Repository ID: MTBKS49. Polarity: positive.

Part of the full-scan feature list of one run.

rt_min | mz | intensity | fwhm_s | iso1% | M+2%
14.10 | 771.486 | 1.5e2 | 11 | - | -
14.10 | 789.492 | 1.4e2 | 11 | 54 | -
14.10 | 649.394 | 1.4e2 | 4 | - | -
14.10 | 727.452 | 6.3e1 | 5 | - | -
14.10 | 373.173 | 6.0e1 | 10 | - | -
14.11 | 879.503 | 2.0e2 | 4 | - | -
14.11 | 745.465 | 1.5e2 | 17 | - | -
14.11 | 889.435 | 1.2e2 | 8 | - | -
14.11 | 951.548 | 1.0e2 | 19 | 63 | -
14.11 | 753.473 | 7.6e1 | 8 | - | -
14.11 | 479.326 | 5.8e1 | 12 | - | -
14.12 | 918.468 | 1.5e2 | 19 | - | -
14.12 | 651.397 | 1.5e2 | 17 | 41 | 40
14.12 | 858.525 | 1.4e2 | 9 | - | -
14.12 | 847.467 | 8.7e1 | 6 | - | -
14.12 | 808.429 | 7.2e1 | 4 | - | -
14.12 | 788.489 | 7.1e1 | 14 | - | -
14.12 | 644.444 | 7.0e1 | 23 | - | -
14.12 | 519.353 | 6.7e1 | 8 | - | -
14.12 | 689.407 | 5.8e1 | 7 | - | -
14.12 | 967.558 | 5.7e1 | 4 | - | -
14.12 | 337.269 | 5.6e1 | 11 | - | -
14.13 | 805.484 | 1.4e2 | 17 | - | -
14.13 | 587.374 | 1.0e2 | 11 | - | -
14.13 | 919.967 | 9.2e1 | 15 | 77 | -
14.13 | 725.446 | 9.0e1 | 23 | - | -
14.13 | 987.581 | 8.6e1 | 10 | - | -
14.13 | 1023.510 | 8.2e1 | 10 | 67 | -
14.13 | 741.439 | 8.1e1 | 15 | - | -
14.13 | 912.469 | 7.8e1 | 18 | 56 | -
14.13 | 650.408 | 7.6e1 | 4 | - | -
14.13 | 636.399 | 6.3e1 | 13 | - | -
14.13 | 569.398 | 5.6e1 | 7 | - | -
14.14 | 836.437 | 1.4e2 | 4 | - | -
14.14 | 672.287 | 1.1e2 | 4 | - | -
14.14 | 531.372 | 9.3e1 | 3 | - | -
14.14 | 902.452 | 8.2e1 | 6 | - | -
14.14 | 781.523 | 7.8e1 | 8 | - | -
14.14 | 1006.523 | 5.7e1 | 9 | - | -
14.15 | 857.496 | 1.4e2 | 13 | - | -
14.15 | 691.424 | 1.2e2 | 19 | - | -
14.15 | 1025.481 | 1.1e2 | 5 | 56 | 57
14.15 | 772.490 | 1.0e2 | 11 | - | -
14.15 | 674.432 | 9.2e1 | 13 | - | -
14.15 | 355.276 | 8.8e1 | 18 | - | -
14.15 | 514.734 | 6.6e1 | 21 | 56 | -
14.15 | 852.527 | 6.5e1 | 8 | - | -
14.16 | 672.412 | 1.8e2 | 16 | - | -
14.16 | 643.441 | 1.4e2 | 23 | - | -
14.16 | 918.970 | 1.2e2 | 20 | - | -
14.16 | 365.234 | 9.6e1 | 5 | - | -
14.16 | 1009.539 | 7.6e1 | 8 | - | -
14.16 | 737.340 | 7.4e1 | 6 | - | -
14.16 | 299.191 | 6.7e1 | 3 | - | -
14.16 | 541.373 | 5.8e1 | 13 | - | -
14.16 | 898.426 | 5.6e1 | 3 | - | -
14.16 | 565.395 | 2.0e2 | 8 | 42 | -
14.16 | 317.204 | 1.7e2 | 14 | - | -
14.16 | 635.400 | 1.4e2 | 21 | - | -
14.16 | 665.394 | 1.1e2 | 39 | - | -
14.16 | 882.413 | 9.1e1 | 15 | - | -
14.16 | 365.237 | 8.4e1 | 15 | - | -
14.16 | 889.475 | 7.7e1 | 4 | - | -
14.16 | 933.532 | 6.7e1 | 3 | - | -
14.16 | 395.244 | 6.6e1 | 13 | - | -
14.16 | 788.475 | 5.9e1 | 6 | - | -
14.16 | 726.444 | 5.8e1 | 6 | - | -
14.16 | 547.384 | 5.8e1 | 10 | - | -
14.16 | 611.440 | 5.8e1 | 10 | - | -
14.17 | 910.472 | 1.6e2 | 22 | - | -
14.17 | 664.401 | 1.4e2 | 21 | - | -
14.17 | 807.436 | 1.3e2 | 10 | 67 | -
14.17 | 585.405 | 1.1e2 | 9 | - | -
14.17 | 545.369 | 8.0e1 | 4 | - | -
14.17 | 343.221 | 7.6e1 | 13 | - | -
14.17 | 563.381 | 6.4e1 | 15 | - | -
14.17 | 419.689 | 6.1e1 | 10 | - | -
14.17 | 752.489 | 5.6e1 | 4 | - | -
14.17 | 705.409 | 5.5e1 | 14 | - | -
14.18 | 991.544 | 2.2e2 | 19 | 57 | -
14.18 | 513.234 | 1.9e2 | 23 | 65 | -
14.18 | 911.471 | 1.7e2 | 19 | 64 | -
14.18 | 836.417 | 1.5e2 | 10 | - | -
14.18 | 986.585 | 1.3e2 | 11 | 60 | -
14.18 | 805.489 | 1.1e2 | 12 | - | -
14.18 | 1023.506 | 9.3e1 | 6 | 62 | -
14.18 | 785.484 | 9.2e1 | 6 | - | -
14.18 | 673.289 | 8.3e1 | 2 | - | -
14.18 | 874.423 | 7.7e1 | 3 | - | -
14.18 | 614.392 | 6.4e1 | 6 | - | -
14.18 | 1005.535 | 6.3e1 | 6 | - | -
14.18 | 347.230 | 5.5e1 | 8 | - | -
14.19 | 1008.541 | 1.9e2 | 23 | 42 | -
14.19 | 367.133 | 9.1e1 | 26 | - | -
14.19 | 1041.484 | 6.9e1 | 7 | - | -
14.19 | 692.424 | 6.5e1 | 15 | - | -
14.20 | 825.529 | 1.7e2 | 6 | - | -
14.20 | 881.413 | 1.7e2 | 12 | - | -
14.20 | 419.194 | 1.4e2 | 27 | 32 | -
14.20 | 837.414 | 1.3e2 | 16 | - | -
14.20 | 291.187 | 8.8e1 | 8 | - | -
14.20 | 844.412 | 8.7e1 | 10 | - | -
14.20 | 519.353 | 8.3e1 | 13 | - | -
14.20 | 399.241 | 7.0e1 | 14 | - | -
14.20 | 677.393 | 6.6e1 | 4 | - | -
14.20 | 435.275 | 6.2e1 | 14 | - | -
14.20 | 233.150 | 6.0e1 | 6 | - | -
14.20 | 675.417 | 5.6e1 | 8 | - | -
14.21 | 780.530 | 1.8e2 | 31 | - | -
14.21 | 771.487 | 1.6e2 | 13 | - | -
14.21 | 632.396 | 1.2e2 | 21 | - | -
14.21 | 808.438 | 1.0e2 | 9 | 56 | -
14.21 | 903.466 | 1.0e2 | 4 | - | -
14.21 | 883.405 | 1.0e2 | 10 | - | -
14.21 | 763.460 | 7.9e1 | 5 | - | -
14.21 | 884.422 | 6.6e1 | 6 | - | -
14.21 | 1004.586 | 6.4e1 | 16 | - | -
14.21 | 773.463 | 6.1e1 | 6 | - | -
14.21 | 654.399 | 5.9e1 | 6 | - | -
14.21 | 690.413 | 5.5e1 | 5 | - | -
14.21 | 811.514 | 1.3e2 | 7 | - | -
14.21 | 919.470 | 1.0e2 | 5 | - | -
14.21 | 369.142 | 5.8e1 | 5 | - | -
14.22 | 910.973 | 1.5e2 | 18 | - | -
14.22 | 307.219 | 1.4e2 | 24 | - | -
14.22 | 514.234 | 1.3e2 | 22 | - | -
14.22 | 824.418 | 1.0e2 | 4 | - | -
14.22 | 1025.490 | 8.9e1 | 9 | - | -
14.22 | 470.271 | 8.6e1 | 14 | - | -
14.22 | 650.407 | 8.5e1 | 4 | - | -
14.22 | 822.509 | 8.4e1 | 5 | - | -
14.22 | 831.445 | 7.4e1 | 14 | - | -
14.22 | 987.579 | 7.3e1 | 13 | - | -
14.23 | 841.541 | 1.4e2 | 7 | - | -
14.23 | 647.391 | 1.2e2 | 13 | - | -
14.23 | 775.430 | 7.8e1 | 4 | - | -
14.23 | 863.469 | 7.1e1 | 7 | - | -
14.23 | 547.375 | 6.4e1 | 11 | - | -
14.23 | 233.146 | 6.2e1 | 5 | - | -
14.23 | 879.401 | 5.4e1 | 4 | - | -
14.24 | 573.382 | 1.7e2 | 15 | - | -
14.24 | 828.498 | 1.0e2 | 5 | - | -
14.24 | 902.465 | 9.0e1 | 10 | 71 | -
14.24 | 752.477 | 6.8e1 | 5 | - | -
14.24 | 885.384 | 6.4e1 | 5 | - | -
14.24 | 1308.716 | 6.1e1 | 15 | - | -
14.24 | 181.119 | 5.5e1 | 12 | - | -
14.24 | 569.392 | 5.4e1 | 5 | - | -
14.25 | 631.390 | 1.6e2 | 18 | - | -
14.25 | 851.406 | 1.4e2 | 21 | - | -
14.25 | 811.523 | 1.2e2 | 8 | - | -
14.25 | 656.434 | 9.9e1 | 16 | - | -
14.25 | 291.190 | 9.6e1 | 12 | - | -
14.25 | 476.335 | 8.0e1 | 9 | - | -
14.25 | 830.451 | 6.3e1 | 6 | - | -
14.25 | 997.331 | 5.9e1 | 17 | 65 | 83
14.26 | 518.347 | 8.7e1 | 14 | - | -
14.26 | 753.477 | 6.4e1 | 12 | - | -
14.26 | 543.388 | 5.6e1 | 5 | - | -
14.27 | 505.339 | 1.1e2 | 12 | - | -
14.27 | 545.371 | 1.0e2 | 10 | 36 | -
14.27 | 574.387 | 9.0e1 | 11 | - | -
14.27 | 880.558 | 8.3e1 | 5 | - | -
14.27 | 426.191 | 8.1e1 | 27 | - | -
14.27 | 673.422 | 2.2e2 | 15 | 52 | 25
14.27 | 475.329 | 1.9e2 | 14 | - | -
14.27 | 655.434 | 1.9e2 | 10 | - | -
14.27 | 641.429 | 1.2e2 | 14 | 46 | -
14.27 | 661.391 | 1.2e2 | 12 | - | -
14.27 | 650.401 | 1.0e2 | 10 | - | -
14.27 | 853.409 | 8.2e1 | 12 | - | -
14.27 | 666.415 | 7.3e1 | 5 | - | -
14.27 | 903.475 | 6.7e1 | 5 | - | -
14.27 | 781.532 | 6.0e1 | 11 | - | -
14.27 | 648.394 | 5.9e1 | 14 | - | -
14.27 | 935.342 | 5.8e1 | 5 | - | -
14.28 | 619.403 | 1.4e2 | 7 | - | -
14.28 | 624.410 | 6.3e1 | 7 | - | -
14.28 | 451.188 | 5.9e1 | 11 | - | -
14.28 | 679.404 | 5.8e1 | 4 | - | -
14.28 | 687.471 | 5.5e1 | 6 | - | -
14.29 | 517.344 | 2.3e2 | 14 | - | -
14.29 | 666.430 | 9.8e1 | 8 | - | -
14.29 | 1009.550 | 6.6e1 | 9 | - | -
14.29 | 642.440 | 5.7e1 | 9 | - | -
14.30 | 503.348 | 1.5e2 | 9 | 28 | -
14.30 | 881.402 | 1.1e2 | 5 | - | -
14.30 | 804.483 | 6.9e1 | 7 | - | -
14.30 | 521.232 | 6.8e1 | 10 | - | -
14.30 | 861.459 | 6.3e1 | 6 | - | -
14.31 | 828.514 | 8.8e1 | 5 | - | -
14.31 | 887.418 | 8.1e1 | 5 | 62 | -
14.31 | 736.477 | 7.6e1 | 8 | - | -
14.31 | 579.380 | 6.2e1 | 10 | - | -
14.32 | 613.389 | 9.2e1 | 5 | - | -
14.32 | 1023.505 | 9.1e1 | 3 | - | -
14.32 | 650.412 | 8.2e1 | 5 | - | -
14.32 | 891.511 | 7.7e1 | 6 | - | -
14.32 | 574.387 | 7.7e1 | 4 | - | -
14.32 | 883.427 | 7.1e1 | 4 | - | -
